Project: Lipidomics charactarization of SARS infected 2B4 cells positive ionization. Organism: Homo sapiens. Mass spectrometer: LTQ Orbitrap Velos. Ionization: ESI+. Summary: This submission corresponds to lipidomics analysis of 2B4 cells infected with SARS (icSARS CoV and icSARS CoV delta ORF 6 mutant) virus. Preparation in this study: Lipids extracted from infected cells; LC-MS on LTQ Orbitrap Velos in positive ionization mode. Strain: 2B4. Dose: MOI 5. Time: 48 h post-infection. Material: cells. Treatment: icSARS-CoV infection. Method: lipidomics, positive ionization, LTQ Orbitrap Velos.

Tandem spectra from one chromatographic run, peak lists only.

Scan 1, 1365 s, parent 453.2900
• 436.3287 | 8
• 435.3134 | 49
• 434.3060 | 23
• 423.2988 | 16
• 417.3315 | 17
• 416.3305 | 50
• 415.3205 | 100
• 411.1683 | 22
• 397.2456 | 26
• 396.2339 | 5
• 383.2223 | 53
• 382.2123 | 27
• 381.1816 | 9
• 367.2428 | 23
• 353.1971 | 32
• 352.2269 | 16
• 351.2012 | 7
• 341.1830 | 5

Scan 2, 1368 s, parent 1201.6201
• 1201.6219 | 100
• 1131.5425 | 3
• 965.4444 | 3
• 837.0512 | 2
• 643.0496 | 2
• 577.4636 | 2
• 526.1174 | 2
• 383.7037 | 2
• 325.1812 | 4
• 247.1659 | 6
• 233.1506 | 30
• 221.1170 | 7
• 209.1165 | 10
• 173.0951 | 5
• 163.0738 | 4
• 135.0804 | 12
• 133.0648 | 3
• 115.9783 | 2

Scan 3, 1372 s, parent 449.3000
• 434.2562 | 7
• 432.3205 | 20
• 431.3243 | 36
• 430.3795 | 6
• 421.2835 | 21
• 419.2475 | 14
• 413.2906 | 23
• 407.2655 | 10
• 393.2111 | 100
• 392.2805 | 10
• 379.2220 | 8
• 375.2381 | 6
• 365.2186 | 7
• 343.2478 | 8
• 337.1474 | 9
• 299.2496 | 8
• 239.0991 | 26
• 133.0113 | 8

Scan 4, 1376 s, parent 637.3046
• 628.9586 | 5
• 619.4962 | 4
• 607.1789 | 4
• 582.2529 | 15
• 581.2667 | 100
• 525.1613 | 2

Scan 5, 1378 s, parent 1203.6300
• 1168.6925 | 17
• 1158.7039 | 18
• 1133.5856 | 73
• 1132.6421 | 100

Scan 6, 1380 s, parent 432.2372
• 415.2569 | 94
• 414.3091 | 100
• 413.3359 | 24
• 386.3034 | 26
• 385.3613 | 30
• 376.2038 | 35
• 375.1342 | 20
• 362.2604 | 12
• 361.2475 | 32
• 344.0182 | 44
• 343.0314 | 18
• 329.3002 | 12
• 322.9687 | 14
• 320.9236 | 17
• 317.3222 | 22
• 315.2796 | 17
• 172.1280 | 53
• 171.0937 | 72

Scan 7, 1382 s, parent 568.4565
• 551.4547 | 2
• 550.4349 | 6
• 524.4351 | 2
• 358.8414 | 4
• 358.2053 | 100
• 340.1975 | 4
• 310.1710 | 4
• 281.1577 | 38
• 195.0957 | 24
• 167.0855 | 2
• 149.0573 | 2

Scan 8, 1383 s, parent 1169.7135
• 1161.1277 | 4
• 1152.7986 | 6
• 1151.7786 | 100
• 1150.8770 | 3
• 1124.1327 | 4
• 1057.5808 | 3
• 989.8379 | 6
• 878.7993 | 6
• 860.6832 | 31
• 716.6730 | 19
• 699.2923 | 6
• 698.5732 | 40
• 554.4880 | 4
• 550.5144 | 3
• 537.2064 | 4
• 536.5750 | 23
• 518.5378 | 11
• 506.6625 | 4

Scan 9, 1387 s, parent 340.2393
• 325.1418 | 4
• 322.2680 | 3
• 284.7457 | 5
• 284.1382 | 100
• 283.1710 | 3
• 265.2313 | 2
• 177.1114 | 18
• 164.0838 | 10

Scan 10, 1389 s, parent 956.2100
• 939.2849 | 13
• 938.6513 | 3
• 600.2076 | 17
• 599.3238 | 5
• 598.1813 | 9
• 582.1503 | 100
• 581.1832 | 30
• 580.1471 | 66
• 554.2220 | 2
• 341.9095 | 4
• 340.9507 | 3
• 339.9257 | 10

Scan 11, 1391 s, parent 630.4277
• 613.4062 | 38
• 612.6417 | 4
• 574.3789 | 9
• 557.3539 | 5
• 459.8969 | 4
• 459.2788 | 100
• 403.2142 | 53
• 347.1591 | 11
• 342.3551 | 2
• 341.2917 | 3
• 172.0598 | 29
• 155.0230 | 6

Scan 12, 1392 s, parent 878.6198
• 878.6214 | 8
• 861.6860 | 8
• 860.6254 | 100
• 843.4984 | 6
• 842.5732 | 4
• 819.5617 | 5
• 818.6770 | 4
• 791.6573 | 8
• 749.4034 | 3
• 737.6290 | 3
• 693.4669 | 4
• 637.5781 | 5
• 619.5059 | 66
• 618.6987 | 6
• 597.5559 | 4
• 554.6443 | 3
• 536.4523 | 16
• 282.9602 | 14

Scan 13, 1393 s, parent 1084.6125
• 1067.6143 | 11
• 1066.6375 | 18
• 1049.6533 | 4
• 1048.7313 | 5
• 1040.6589 | 5
• 1038.5751 | 9
• 969.6506 | 8
• 909.5279 | 12
• 857.5157 | 43
• 819.5175 | 100
• 779.4233 | 6
• 777.5110 | 16
• 597.6120 | 14
• 573.4592 | 10
• 535.3676 | 28
• 493.2899 | 11
• 475.3020 | 6
• 289.1503 | 13

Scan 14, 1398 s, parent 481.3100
• 464.3713 | 3
• 463.3120 | 26
• 462.4973 | 3
• 453.2906 | 2
• 451.2827 | 13
• 445.3424 | 19
• 435.3713 | 5
• 425.2646 | 28
• 407.2656 | 3
• 382.2476 | 2
• 381.1980 | 100
• 369.2081 | 3
• 340.2833 | 2

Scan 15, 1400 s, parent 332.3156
• 315.2166 | 31
• 314.2536 | 90
• 313.2656 | 12
• 300.2623 | 23
• 299.3141 | 14
• 297.2030 | 10
• 296.3181 | 7
• 288.2826 | 5
• 286.2706 | 7
• 285.1507 | 5
• 284.2588 | 75
• 276.2088 | 13
• 271.2238 | 4
• 270.3132 | 10
• 262.1310 | 4
• 240.2303 | 5
• 177.1480 | 4
• 122.0347 | 100

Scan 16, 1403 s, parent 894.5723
• 876.6995 | 3
• 859.5787 | 6
• 821.3773 | 5
• 803.5125 | 7
• 766.0332 | 3
• 765.3505 | 73
• 747.4267 | 23
• 709.3276 | 100
• 691.3826 | 14
• 653.2657 | 46
• 635.3340 | 4
• 597.2009 | 10
• 543.3474 | 6
• 527.3914 | 3
• 487.3088 | 2

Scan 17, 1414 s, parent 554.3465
• 538.0475 | 2
• 537.3595 | 100
• 536.4125 | 16
• 510.5134 | 2
• 508.4206 | 2
• 498.3143 | 6
• 439.1866 | 3
• 413.3241 | 3
• 372.3342 | 3
• 344.1947 | 8
• 304.2605 | 7
• 295.1783 | 33
• 286.2578 | 2
• 270.2322 | 9
• 211.0703 | 3
• 183.1382 | 3

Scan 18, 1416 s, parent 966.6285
• 949.6182 | 10
• 948.7065 | 3
• 931.6399 | 22
• 893.5558 | 79
• 875.5709 | 51
• 838.2039 | 3
• 837.5004 | 100
• 836.5689 | 2
• 819.4985 | 38
• 671.3723 | 2
• 599.3588 | 3
• 592.2137 | 3
• 543.3888 | 3

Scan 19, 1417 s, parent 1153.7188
• 1136.7200 | 27
• 1135.8479 | 100
• 1135.0037 | 13
• 1118.6351 | 27
• 1117.8998 | 11
• 1097.6785 | 12
• 1038.6083 | 17
• 978.4289 | 11
• 888.3915 | 16
• 846.7169 | 32
• 844.6520 | 26
• 684.5184 | 17
• 682.6936 | 26
• 629.0071 | 11
• 536.5693 | 14
• 521.4894 | 10
• 520.6313 | 51
• 502.8191 | 12

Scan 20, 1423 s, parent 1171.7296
• 1154.8901 | 17
• 1153.9626 | 22
• 1153.2896 | 6
• 1111.7109 | 3
• 1084.6851 | 5
• 1052.6311 | 6
• 922.6471 | 3
• 880.7776 | 25
• 880.1313 | 7
• 852.3762 | 3
• 809.4874 | 3
• 735.6427 | 3
• 718.6205 | 36
• 556.5556 | 100
• 538.6712 | 27
• 521.4269 | 3
• 437.2394 | 3
• 353.2736 | 3

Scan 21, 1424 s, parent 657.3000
• 640.3384 | 100
• 639.7123 | 40
• 638.4713 | 5
• 622.2143 | 14
• 601.3295 | 4
• 600.4567 | 4
• 597.5978 | 3
• 584.4127 | 3
• 583.5596 | 2
• 292.1526 | 2
• 283.2009 | 6
• 274.0739 | 2
• 184.1115 | 3

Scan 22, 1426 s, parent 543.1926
• 526.1737 | 100
• 525.5494 | 29
• 524.4752 | 8
• 508.3648 | 4
• 507.3559 | 4
• 496.3332 | 2
• 487.2520 | 10
• 486.3071 | 5
• 482.2893 | 4
• 481.3503 | 3
• 469.3548 | 2
• 339.9730 | 10
• 288.2120 | 3
• 283.2481 | 3
• 270.3355 | 3
• 169.0748 | 11

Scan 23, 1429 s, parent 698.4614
• 681.4460 | 61
• 680.5972 | 24
• 668.4887 | 5
• 663.4577 | 13
• 638.5110 | 6
• 625.3969 | 100
• 624.7407 | 8
• 607.3964 | 14
• 600.6464 | 9
• 569.4122 | 14
• 564.4186 | 3
• 536.5366 | 23
• 520.5347 | 6
• 518.5173 | 58
• 506.5370 | 4
• 311.3140 | 3
• 264.2281 | 5
• 184.0541 | 3

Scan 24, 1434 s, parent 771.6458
• 748.8934 | 7
• 664.7731 | 7
• 632.0281 | 7
• 505.3432 | 7
• 433.2298 | 8
• 432.2233 | 9
• 431.2305 | 6
• 410.8829 | 7
• 341.2935 | 9
• 339.2880 | 11
• 313.2644 | 10
• 312.2623 | 11
• 290.9889 | 7
• 213.8776 | 7
• 195.0024 | 23
• 185.0788 | 9
• 184.0730 | 100
• 120.9662 | 24

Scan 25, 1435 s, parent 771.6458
• 754.5153 | 51
• 753.5119 | 100
• 736.5520 | 11
• 735.6075 | 11
• 674.4884 | 7
• 673.5265 | 12
• 630.5198 | 15
• 599.5034 | 17
• 461.2520 | 46
• 460.2307 | 45
• 459.2497 | 36
• 433.2211 | 38
• 432.2325 | 39
• 431.2203 | 24
• 408.3249 | 12
• 407.2034 | 11
• 313.2927 | 8
• 184.0073 | 29

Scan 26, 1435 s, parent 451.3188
• 433.2825 | 7
• 421.2840 | 11
• 415.3181 | 100
• 413.3027 | 7
• 395.2581 | 7
• 381.2173 | 23
• 369.1934 | 10
• 351.2060 | 94
• 315.2294 | 11
• 299.1198 | 6
• 296.3217 | 5
• 233.1536 | 8

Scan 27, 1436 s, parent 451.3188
• 434.3519 | 5
• 433.3341 | 37
• 432.3847 | 7
• 423.3108 | 5
• 421.2845 | 11
• 415.3258 | 100
• 414.3004 | 5
• 413.3213 | 10
• 395.2447 | 31
• 394.2916 | 15
• 381.2160 | 41
• 380.2456 | 4
• 369.2160 | 16
• 368.2184 | 5
• 351.2026 | 65
• 339.1675 | 5
• 296.3693 | 4
• 233.1261 | 8

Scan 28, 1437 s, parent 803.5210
• 803.5253 | 4
• 465.2392 | 4
• 385.2732 | 21
• 339.2894 | 100
• 311.2372 | 22
• 293.2264 | 14
• 274.0920 | 14
• 269.2249 | 4
• 265.2518 | 4
• 204.0871 | 10
• 199.1487 | 4
• 185.0771 | 5
• 184.0733 | 53
• 168.0653 | 4
• 155.0101 | 6
• 135.1168 | 4
• 121.1010 | 4
• 95.0856 | 5

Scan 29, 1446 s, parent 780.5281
• 764.4383 | 14
• 763.4087 | 51
• 762.5471 | 100
• 745.5595 | 13
• 744.5305 | 11
• 724.4969 | 9
• 721.5429 | 9
• 706.4348 | 8
• 639.5497 | 16
• 595.5703 | 11
• 537.5999 | 8
• 535.5087 | 11
• 521.5646 | 11
• 509.3568 | 29
• 392.2885 | 8
• 362.2877 | 11
• 339.2731 | 10
• 183.9998 | 31

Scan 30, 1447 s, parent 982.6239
• 965.6794 | 10
• 964.7295 | 9
• 947.7675 | 13
• 947.1556 | 3
• 938.8165 | 3
• 922.8458 | 4
• 909.4840 | 44
• 891.6258 | 42
• 853.5157 | 100
• 852.6902 | 4
• 835.5224 | 52
• 797.5236 | 5
• 779.5182 | 4
• 723.4077 | 4
• 689.4835 | 4
• 671.4786 | 8
• 559.3918 | 3
• 527.3337 | 3

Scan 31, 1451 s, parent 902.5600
• 886.5288 | 7
• 885.7086 | 57
• 884.6465 | 100
• 873.2545 | 7
• 866.8264 | 16
• 846.5778 | 9
• 842.9177 | 8
• 759.2252 | 6
• 738.4067 | 6
• 685.4725 | 16
• 642.7056 | 18
• 624.5585 | 8
• 603.4871 | 11
• 585.4053 | 9
• 571.2932 | 9
• 508.3442 | 7
• 296.9871 | 6
• 243.1997 | 7

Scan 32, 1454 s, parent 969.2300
• 952.1448 | 13
• 613.2185 | 19
• 612.2318 | 7
• 595.2267 | 100
• 594.2209 | 39
• 567.2600 | 2
• 341.0019 | 3
• 339.9744 | 8

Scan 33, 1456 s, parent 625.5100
• 607.4755 | 9
• 368.2768 | 12
• 367.2674 | 8
• 341.2734 | 14
• 339.2605 | 25
• 338.1922 | 30
• 337.1922 | 100
• 315.2593 | 11
• 314.2652 | 46
• 313.2551 | 40
• 293.1771 | 7
• 282.0920 | 7
• 281.1140 | 26
• 240.1920 | 8
• 239.1809 | 11
• 201.1111 | 7
• 171.0902 | 8
• 140.9844 | 9

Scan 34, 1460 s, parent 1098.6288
• 1081.4725 | 8
• 983.5968 | 9
• 965.5735 | 5
• 909.5551 | 9
• 857.4828 | 38
• 833.4897 | 100
• 793.4102 | 9
• 777.5466 | 5
• 759.4450 | 4
• 741.5142 | 4
• 609.3427 | 5
• 573.3516 | 9
• 549.3276 | 36
• 493.3547 | 4
• 327.2136 | 3
• 289.1436 | 12
• 265.1187 | 4

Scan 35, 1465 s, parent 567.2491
• 550.1823 | 100
• 548.7324 | 3
• 322.0053 | 21
• 279.1216 | 3
• 211.1548 | 20

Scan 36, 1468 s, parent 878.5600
• 863.0152 | 8
• 861.6588 | 22
• 860.5919 | 100
• 842.8447 | 29
• 834.7201 | 13
• 749.5972 | 14
• 737.7517 | 8
• 712.6266 | 12
• 693.5496 | 8
• 640.4791 | 12
• 605.5829 | 12
• 603.5861 | 10
• 594.4445 | 20
• 579.6169 | 15
• 577.8665 | 9
• 510.4441 | 26
• 286.9932 | 23
• 184.0082 | 20

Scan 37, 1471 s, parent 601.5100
• 344.2542 | 3
• 315.2513 | 56
• 314.2610 | 100
• 313.2670 | 56
• 271.1881 | 3
• 270.1900 | 7
• 269.1993 | 5
• 204.1332 | 3
• 203.1329 | 3

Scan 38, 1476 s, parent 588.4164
• 579.9751 | 4
• 571.3503 | 37
• 570.3909 | 30
• 553.4252 | 12
• 552.6462 | 4
• 532.3621 | 15
• 518.4386 | 4
• 475.2616 | 4
• 441.3099 | 7
• 440.3407 | 3
• 425.3649 | 12
• 392.2959 | 5
• 320.1128 | 3
• 313.2963 | 4
• 299.1772 | 3
• 298.3702 | 3
• 270.2917 | 3
• 132.0842 | 100

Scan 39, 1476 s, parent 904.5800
• 887.6956 | 80
• 886.5938 | 100
• 874.8696 | 17
• 869.7140 | 23
• 868.7501 | 19
• 848.5510 | 15
• 830.5229 | 9
• 648.3527 | 10
• 646.5776 | 8
• 644.5944 | 16
• 640.7792 | 8
• 626.5119 | 8
• 620.5300 | 10
• 599.5760 | 9
• 589.3939 | 21
• 565.2866 | 11
• 287.9462 | 11
• 286.9291 | 87

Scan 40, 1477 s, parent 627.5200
• 609.4919 | 2
• 394.3468 | 2
• 370.2433 | 3
• 341.2789 | 74
• 340.2711 | 100
• 339.2748 | 68
• 314.3098 | 4
• 313.2628 | 4
• 271.1893 | 3
• 270.1874 | 7
• 269.1980 | 7
• 239.1846 | 2
• 204.1232 | 3
• 203.1224 | 5
• 201.1006 | 2
• 173.0686 | 2
• 171.0724 | 2
• 157.0332 | 2

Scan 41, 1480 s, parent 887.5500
• 869.6403 | 13
• 851.6237 | 3
• 628.4355 | 2
• 627.5479 | 100
• 626.5943 | 31
• 625.5423 | 19
• 370.2853 | 4
• 369.3065 | 3
• 340.2871 | 2
• 339.2141 | 2

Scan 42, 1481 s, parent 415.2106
• 397.3002 | 10
• 396.3920 | 3
• 359.2189 | 5
• 358.2469 | 3
• 295.0905 | 24
• 279.0992 | 3
• 277.0924 | 6
• 267.2393 | 3
• 247.0486 | 3
• 151.0417 | 2
• 133.0156 | 5
• 127.0210 | 6
• 119.0656 | 100
• 91.0633 | 4

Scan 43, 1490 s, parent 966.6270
• 931.6657 | 74
• 897.6420 | 100
• 893.6649 | 18
• 875.7137 | 41
• 859.6433 | 43
• 841.6617 | 97
• 837.5743 | 52
• 819.5226 | 81
• 803.5294 | 53
• 785.5579 | 61
• 781.4182 | 54
• 763.4537 | 45
• 747.5870 | 18
• 725.3907 | 28
• 639.4763 | 25
• 545.4047 | 29
• 527.2477 | 22
• 259.1434 | 27

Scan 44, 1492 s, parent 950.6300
• 933.7228 | 100
• 932.6837 | 42
• 915.7343 | 16
• 914.7740 | 7
• 897.7281 | 11
• 894.4969 | 7
• 890.7077 | 17
• 821.5928 | 22
• 820.7653 | 8
• 807.6401 | 6
• 803.6454 | 12
• 793.4261 | 5
• 765.5473 | 16
• 690.4869 | 44
• 689.4636 | 10
• 681.5363 | 6
• 298.9417 | 7
• 235.2056 | 5

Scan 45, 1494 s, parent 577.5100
• 560.4370 | 18
• 559.4303 | 45
• 521.3946 | 29
• 503.5015 | 37
• 419.2106 | 15
• 341.3047 | 40
• 321.2581 | 48
• 320.2509 | 31
• 266.2289 | 21
• 265.1953 | 100
• 264.1789 | 25
• 247.1725 | 21
• 240.1823 | 15
• 239.1737 | 61
• 238.1777 | 17
• 237.1730 | 32
• 149.0507 | 15
• 135.0637 | 17

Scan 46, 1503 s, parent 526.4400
• 526.4383 | 100
• 508.4277 | 15
• 507.4248 | 59
• 343.2314 | 3
• 342.2278 | 2
• 282.1787 | 5
• 281.1752 | 4
• 272.2863 | 4
• 271.2829 | 34
• 270.2795 | 29
• 196.1416 | 11
• 195.1383 | 16

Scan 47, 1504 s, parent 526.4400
• 508.4680 | 14
• 507.5283 | 100
• 282.2044 | 3
• 281.2109 | 2
• 271.3115 | 20
• 270.3288 | 16
• 196.1584 | 2
• 195.1561 | 3

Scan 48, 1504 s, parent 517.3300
• 517.3345 | 5
• 461.2720 | 37
• 460.2684 | 18
• 459.2645 | 2
• 443.2657 | 2
• 405.2087 | 100
• 404.2062 | 87
• 403.2024 | 18
• 349.1460 | 16
• 348.1436 | 22
• 347.1404 | 7

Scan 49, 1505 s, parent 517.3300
• 461.2169 | 34
• 460.2706 | 100
• 459.3781 | 17
• 405.2001 | 2
• 404.2029 | 7
• 403.2106 | 2

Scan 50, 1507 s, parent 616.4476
• 608.1859 | 15
• 607.4235 | 54
• 599.5500 | 75
• 598.5527 | 100
• 597.8374 | 26
• 581.4334 | 70
• 580.3170 | 21
• 573.5105 | 15
• 560.3846 | 26
• 515.4362 | 22
• 469.4846 | 21
• 453.3942 | 38
• 441.4009 | 13
• 343.2596 | 16
• 340.3747 | 18
• 329.2251 | 31
• 328.3024 | 18
• 298.2977 | 20

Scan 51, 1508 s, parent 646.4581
• 638.0874 | 12
• 629.4542 | 79
• 628.5874 | 100
• 627.8315 | 24
• 611.4737 | 33
• 610.5569 | 10
• 590.3678 | 52
• 586.4836 | 9
• 548.5677 | 14
• 515.5233 | 9
• 505.4339 | 14
• 503.4138 | 23
• 437.3813 | 14
• 420.3318 | 11
• 342.3608 | 8
• 341.3817 | 11
• 184.0252 | 12
• 132.0511 | 96

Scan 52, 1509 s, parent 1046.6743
• 1029.6561 | 7
• 1028.7832 | 40
• 1011.8205 | 13
• 993.4278 | 8
• 986.9362 | 5
• 984.7935 | 6
• 944.0433 | 6
• 910.7731 | 6
• 861.7020 | 5
• 778.3591 | 7
• 769.3474 | 5
• 725.5829 | 5
• 708.5452 | 7
• 325.3178 | 10
• 309.3462 | 7
• 302.3586 | 14
• 286.2609 | 100
• 243.1007 | 7

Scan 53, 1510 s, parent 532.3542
• 515.3678 | 14
• 514.3965 | 24
• 513.4165 | 9
• 497.2694 | 5
• 486.3995 | 5
• 477.2111 | 3
• 476.2934 | 100
• 475.2779 | 42
• 474.2833 | 18
• 473.4675 | 4
• 458.2936 | 2
• 420.1729 | 6
• 419.1757 | 6
• 418.3056 | 4
• 391.4124 | 3
• 291.2057 | 4
• 270.2671 | 5
• 268.1797 | 3

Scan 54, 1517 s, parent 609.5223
• 592.4598 | 14
• 591.5752 | 30
• 573.4636 | 16
• 553.3164 | 21
• 369.2701 | 19
• 367.2595 | 14
• 355.0564 | 9
• 340.0029 | 9
• 321.1704 | 24
• 293.1826 | 18
• 281.2241 | 100
• 265.1189 | 10
• 263.2408 | 20
• 225.1878 | 35
• 183.1045 | 10
• 169.1083 | 15
• 155.0851 | 16
• 141.0589 | 13

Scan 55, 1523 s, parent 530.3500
• 530.3518 | 15
• 474.2851 | 83
• 473.2797 | 9
• 456.2780 | 12
• 418.2212 | 100
• 417.2175 | 38
• 409.2963 | 6
• 362.1593 | 10
• 361.1575 | 8
• 355.9276 | 9
• 318.9223 | 6
• 300.9099 | 22
• 271.2816 | 16
• 270.2792 | 27
• 268.1190 | 8
• 267.1140 | 15
• 211.0522 | 6
• 122.0712 | 25

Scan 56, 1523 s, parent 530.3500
• 513.3339 | 100
• 512.4697 | 22
• 511.4391 | 9
• 495.3719 | 2
• 484.3834 | 3
• 475.3235 | 3
• 474.2905 | 89
• 473.2809 | 98
• 457.3597 | 3
• 456.2746 | 3
• 418.2516 | 5
• 417.2191 | 6
• 409.3163 | 4
• 408.2910 | 4
• 389.2890 | 6
• 288.3224 | 2
• 270.2462 | 5
• 267.0784 | 2

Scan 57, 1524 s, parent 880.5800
• 874.7412 | 7
• 864.2493 | 8
• 863.2557 | 32
• 862.5075 | 100
• 845.6595 | 19
• 844.7064 | 10
• 821.5974 | 17
• 793.6497 | 13
• 621.5153 | 76
• 607.6744 | 8
• 605.5308 | 16
• 602.6313 | 8
• 599.6337 | 16
• 579.6637 | 13
• 570.4612 | 7
• 569.5231 | 7
• 282.9951 | 21
• 184.0815 | 16

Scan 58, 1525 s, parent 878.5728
• 869.6105 | 13
• 865.5548 | 12
• 861.8721 | 20
• 860.6437 | 67
• 835.5557 | 11
• 807.0134 | 7
• 791.6017 | 9
• 712.5369 | 7
• 693.5850 | 10
• 679.7463 | 15
• 605.3646 | 11
• 603.7333 | 11
• 579.5775 | 14
• 577.5073 | 7
• 568.4158 | 100
• 554.5759 | 11
• 551.7382 | 9
• 184.0856 | 35

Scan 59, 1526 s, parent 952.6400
• 934.7854 | 5
• 917.7044 | 21
• 879.6472 | 18
• 878.5992 | 4
• 861.5771 | 16
• 823.5281 | 100
• 822.6546 | 46
• 805.5045 | 36
• 804.5507 | 10
• 767.4456 | 88
• 766.4895 | 43
• 765.6155 | 7
• 749.4832 | 15
• 748.5192 | 7
• 711.4496 | 24
• 710.3781 | 15
• 693.3719 | 5
• 692.4879 | 5

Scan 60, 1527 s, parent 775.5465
• 747.4542 | 5
• 707.6191 | 5
• 566.6000 | 5
• 545.1314 | 5
• 358.9459 | 5
• 339.2891 | 15
• 185.0767 | 10
• 184.0731 | 100
• 172.8271 | 5
• 130.8521 | 4

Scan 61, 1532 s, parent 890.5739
• 882.1389 | 6
• 873.7200 | 14
• 872.6302 | 100
• 861.5533 | 13
• 855.5797 | 9
• 854.5283 | 14
• 834.5237 | 12
• 761.6180 | 5
• 705.6538 | 11
• 631.6488 | 11
• 630.6708 | 15
• 599.4631 | 5
• 566.4421 | 6
• 548.5285 | 12
• 506.3215 | 7
• 505.2412 | 5
• 286.9199 | 5
• 283.0286 | 6

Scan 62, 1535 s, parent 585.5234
• 567.4257 | 10
• 529.3348 | 9
• 353.2979 | 13
• 299.2430 | 18
• 298.1401 | 36
• 297.1200 | 46
• 287.2136 | 22
• 281.2052 | 26
• 271.2042 | 15
• 269.1827 | 100
• 241.1024 | 8
• 225.1625 | 10
• 213.1064 | 8
• 203.1455 | 31
• 201.1302 | 7
• 185.0806 | 8
• 171.0727 | 9
• 157.0452 | 9

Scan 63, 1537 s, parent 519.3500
• 519.3542 | 16
• 501.3398 | 3
• 500.3362 | 4
• 463.2880 | 34
• 462.2843 | 49
• 461.2814 | 6
• 445.2768 | 39
• 444.2736 | 60
• 443.2703 | 9
• 407.2247 | 19
• 406.2215 | 37
• 405.2185 | 10
• 389.2141 | 52
• 388.2112 | 100
• 387.2079 | 33
• 333.1512 | 7
• 332.1490 | 20
• 331.1456 | 11

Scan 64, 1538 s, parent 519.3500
• 500.3668 | 11
• 463.2633 | 12
• 462.3606 | 100
• 461.6551 | 31
• 444.3902 | 20
• 443.4447 | 3
• 406.3250 | 6
• 405.3217 | 2
• 388.3215 | 4

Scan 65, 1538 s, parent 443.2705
• 443.2699 | 100
• 387.2080 | 75
• 386.1968 | 2
• 331.1457 | 21
• 298.3103 | 6
• 275.0830 | 2
• 270.2787 | 2

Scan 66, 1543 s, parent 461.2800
• 443.2822 | 21
• 425.3053 | 3
• 405.8352 | 4
• 405.2005 | 100
• 387.2128 | 26
• 331.1392 | 3

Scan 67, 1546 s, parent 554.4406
• 554.4353 | 100
• 537.3929 | 8
• 536.4290 | 89
• 498.3665 | 4
• 428.2714 | 8
• 372.1946 | 8
• 345.2258 | 48
• 344.2265 | 76
• 326.1787 | 3
• 314.2571 | 2
• 311.2317 | 3
• 304.2881 | 2
• 295.1240 | 5
• 288.2253 | 51
• 271.2103 | 2
• 270.2216 | 60

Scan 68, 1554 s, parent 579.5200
• 561.4127 | 7
• 523.4947 | 9
• 505.5085 | 16
• 504.5180 | 17
• 323.2632 | 11
• 322.2731 | 29
• 321.2375 | 17
• 267.2321 | 29
• 266.2379 | 100
• 265.2331 | 77
• 248.2178 | 22
• 247.2204 | 18
• 241.1910 | 14
• 240.1996 | 49
• 239.1992 | 48
• 151.1108 | 8
• 137.0611 | 8
• 135.0538 | 9

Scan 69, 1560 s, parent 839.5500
• 822.5145 | 33
• 821.6075 | 24
• 820.6648 | 6
• 803.6829 | 3
• 724.4052 | 3
• 706.4105 | 4
• 654.5585 | 100
• 653.5786 | 12
• 652.6149 | 3
• 626.4833 | 7
• 625.8002 | 2
• 579.6052 | 17
• 578.5323 | 9
• 577.4865 | 5
• 574.3112 | 15
• 573.4123 | 5
• 501.1532 | 3
• 184.0249 | 6

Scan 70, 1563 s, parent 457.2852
• 440.3442 | 3
• 439.3260 | 13
• 438.4023 | 3
• 421.3390 | 4
• 419.4230 | 2
• 401.2054 | 100
• 397.3462 | 3
• 384.2291 | 8
• 383.2947 | 4
• 357.2286 | 3
• 345.2401 | 6
• 328.1346 | 19
• 327.2150 | 10
• 310.1800 | 4
• 298.2566 | 4
• 272.1041 | 20
• 271.0958 | 13
• 253.1093 | 2

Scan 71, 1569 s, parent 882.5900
• 865.5797 | 14
• 864.6288 | 100
• 854.7231 | 8
• 847.5934 | 9
• 846.6620 | 13
• 826.6038 | 5
• 767.3864 | 6
• 697.7097 | 6
• 669.5540 | 6
• 623.5925 | 16
• 622.6002 | 34
• 621.6002 | 5
• 603.6168 | 8
• 600.7426 | 5
• 577.6424 | 11
• 286.9977 | 18
• 283.0442 | 9
• 184.0804 | 10

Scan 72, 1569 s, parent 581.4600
• 581.4606 | 100
• 563.4501 | 8
• 562.4468 | 4
• 338.2044 | 3
• 337.2007 | 6
• 281.1382 | 4
• 271.2823 | 48
• 270.2789 | 95
• 237.1119 | 4
• 141.0545 | 2

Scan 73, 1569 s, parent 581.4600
• 563.4865 | 18
• 562.4932 | 18
• 525.3326 | 9
• 371.0324 | 4
• 338.1911 | 2
• 337.2108 | 7
• 271.2536 | 35
• 270.2704 | 100

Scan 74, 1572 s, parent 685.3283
• 669.0331 | 7
• 668.3407 | 100
• 667.6772 | 35
• 655.5270 | 8
• 654.8533 | 2
• 650.3906 | 5
• 629.4894 | 8
• 622.2928 | 9
• 612.4379 | 2
• 596.9244 | 4
• 587.6808 | 2
• 551.4142 | 23
• 550.4391 | 7
• 459.2863 | 3
• 430.0902 | 5
• 429.1204 | 5
• 309.2674 | 2
• 227.1118 | 2
